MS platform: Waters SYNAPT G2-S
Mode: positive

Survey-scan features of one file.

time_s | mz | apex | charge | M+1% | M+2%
1106 | 841.6596 | 6.7e2 | - | - | -
1106 | 823.7339 | 6.7e2 | - | - | -
1106 | 752.6643 | 6.2e2 | - | - | -
1106 | 149.0448 | 5.8e2 | - | - | -
1106 | 264.1953 | 5.4e2 | - | - | -
1106 | 227.1989 | 5.2e2 | - | - | -
1106 | 830.6594 | 4.0e2 | - | - | -
1111 | 792.6635 | 1.0e3 | - | - | -
1111 | 391.3389 | 7.5e2 | - | - | -
1111 | 828.2544 | 6.5e2 | - | - | -
1111 | 236.2009 | 6.3e2 | - | - | -
1111 | 817.6626 | 5.8e2 | - | - | -
1111 | 311.1141 | 5.5e2 | - | - | -
1111 | 381.2494 | 5.4e2 | - | - | -
1111 | 285.2890 | 4.6e2 | - | - | -
1111 | 490.0526 | 3.9e2 | - | - | -
1111 | 575.4978 | 3.9e2 | - | - | -
1115 | 327.3791 | 8.6e2 | - | - | -
1115 | 277.1893 | 6.7e2 | - | - | -
1115 | 198.1839 | 5.5e2 | - | - | -
1115 | 540.1570 | 5.2e2 | - | - | -
1115 | 289.1411 | 4.8e2 | - | - | -
1115 | 400.2507 | 4.0e2 | - | - | -
1120 | 823.7513 | 1.0e3 | - | - | -
1120 | 520.3285 | 8.3e2 | - | - | -
1120 | 608.3854 | 8.1e2 | - | - | -
1120 | 788.6037 | 7.1e2 | - | - | -
1120 | 694.1774 | 6.3e2 | - | - | -
1120 | 208.0319 | 6.1e2 | - | - | -
1120 | 805.2421 | 5.9e2 | - | - | -
1120 | 121.0397 | 5.8e2 | - | - | -
1120 | 413.2613 | 4.6e2 | - | - | -
1120 | 755.2397 | 4.3e2 | - | - | -
1123 | 281.1841 | 9.8e2 | - | - | -
1123 | 652.4042 | 7.4e2 | - | - | -
1123 | 834.7451 | 6.6e2 | - | - | -
1123 | 262.1794 | 6.4e2 | - | - | -
1123 | 311.2004 | 6.4e2 | - | - | -
1123 | 451.3607 | 6.0e2 | - | - | -
1123 | 590.4224 | 5.9e2 | - | - | -
1123 | 349.3279 | 5.8e2 | - | - | -
1128 | 849.7566 | 1.0e3 | - | - | -
1128 | 686.5476 | 6.7e2 | - | - | -
1128 | 184.1803 | 6.0e2 | - | - | -
1128 | 211.1798 | 5.7e2 | - | - | -
1128 | 783.7190 | 5.0e2 | - | - | -
1128 | 119.0864 | 4.9e2 | - | - | -
1128 | 523.5979 | 4.9e2 | - | - | -
1128 | 369.1242 | 3.6e2 | - | - | -
1132 | 476.3036 | 9.8e2 | - | - | -
1132 | 207.1849 | 8.7e2 | - | - | -
1132 | 512.4075 | 7.6e2 | - | - | -
1132 | 668.6128 | 6.7e2 | - | - | -
1132 | 431.0844 | 6.1e2 | - | - | -
1132 | 839.7763 | 6.0e2 | - | - | -
1132 | 335.1660 | 5.8e2 | - | - | -
1132 | 824.7394 | 5.4e2 | - | - | -
1132 | 109.1015 | 5.3e2 | - | - | -
1132 | 399.3543 | 5.2e2 | - | - | -
1132 | 299.1616 | 4.6e2 | - | - | -
1135 | 174.0897 | 8.0e2 | - | - | -
1135 | 236.1636 | 7.6e2 | - | - | -
1135 | 424.3604 | 7.3e2 | - | - | -
1135 | 711.2018 | 7.3e2 | - | - | -
1135 | 181.1578 | 6.9e2 | - | - | -
1135 | 315.1775 | 6.2e2 | - | - | -
1135 | 320.2925 | 5.7e2 | - | - | -
1135 | 235.1794 | 5.6e2 | - | - | -
1135 | 135.0802 | 4.5e2 | - | - | -
1140 | 218.1074 | 7.2e2 | - | - | -
1140 | 499.1533 | 5.6e2 | - | - | -
1140 | 193.1697 | 5.1e2 | - | - | -
1140 | 457.2644 | 4.6e2 | - | - | -
1140 | 746.5627 | 4.5e2 | - | - | -
1140 | 440.2643 | 4.2e2 | - | - | -
1144 | 347.3125 | 8.4e2 | - | - | -
1144 | 570.4527 | 5.6e2 | - | - | -
1144 | 129.0551 | 4.9e2 | - | - | -
1144 | 215.1263 | 4.9e2 | - | - | -
1148 | 796.7182 | 9.8e2 | - | - | -
1148 | 631.1082 | 8.9e2 | - | - | -
1148 | 328.2096 | 7.6e2 | - | - | -
1148 | 696.4321 | 6.5e2 | - | - | -
1148 | 252.1962 | 4.6e2 | - | - | -
1152 | 432.2772 | 1.0e3 | - | - | -
1152 | 792.6723 | 5.5e2 | - | - | -
1152 | 557.4417 | 5.4e2 | - | - | -
1152 | 268.2982 | 5.4e2 | - | - | -
1152 | 792.6984 | 5.2e2 | - | - | -
1152 | 223.1779 | 4.9e2 | - | - | -
1157 | 468.3857 | 9.0e2 | - | - | -
1157 | 499.1483 | 7.6e2 | - | - | -
1157 | 847.7393 | 7.5e2 | - | - | -
1157 | 277.1898 | 6.2e2 | - | - | -
1157 | 680.4741 | 6.1e2 | - | - | -
1157 | 170.1648 | 5.6e2 | - | - | -
1157 | 369.4258 | 4.8e2 | - | - | -
1157 | 274.1686 | 4.7e2 | - | - | -
1157 | 792.6620 | 3.6e2 | - | - | -
1160 | 820.7332 | 8.1e2 | - | - | -
